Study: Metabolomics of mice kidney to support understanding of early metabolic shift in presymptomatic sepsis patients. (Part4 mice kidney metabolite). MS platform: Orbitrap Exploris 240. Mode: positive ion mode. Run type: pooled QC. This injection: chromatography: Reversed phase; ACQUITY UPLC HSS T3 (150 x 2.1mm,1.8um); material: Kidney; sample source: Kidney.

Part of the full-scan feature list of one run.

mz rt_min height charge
847.818 7.45 4.7e5 -
171.138 7.45 3.3e5 -
543.463 7.46 1.7e6 -
910.256 7.46 1.4e6 2
607.340 7.46 1.2e6 -
820.435 7.46 1.1e6 -
807.782 7.46 1.0e6 -
372.286 7.46 7.9e5 -
828.419 7.46 7.2e5 -
830.168 7.46 6.0e5 -
761.260 7.47 6.8e5 -
749.022 7.47 5.1e5 -
309.227 7.48 1.7e6 -
748.623 7.48 1.5e6 -
457.339 7.48 1.2e6 -
664.537 7.48 7.5e5 -
748.822 7.48 6.7e5 -
551.315 7.49 2.0e6 -
71.430 7.49 2.0e6 -
551.171 7.49 1.9e6 -
775.834 7.49 1.8e6 -
782.222 7.49 1.5e6 -
651.518 7.49 1.5e6 3
968.789 7.49 8.6e5 -
646.028 7.50 1.5e6 3
203.086 7.50 7.6e5 -
906.470 7.50 6.8e5 -
151.096 7.50 3.7e5 -
562.908 7.51 2.0e6 -
906.301 7.52 6.0e5 -
783.839 7.55 7.9e5 -
212.165 7.56 1.2e6 -
784.035 7.56 5.1e5 -
158.027 7.57 1.4e6 -
236.072 7.57 1.4e6 -
823.248 7.58 5.7e5 -
197.152 7.58 5.0e5 -
214.180 7.59 1.8e6 -
268.188 7.59 8.2e5 -
743.425 7.59 7.9e5 -
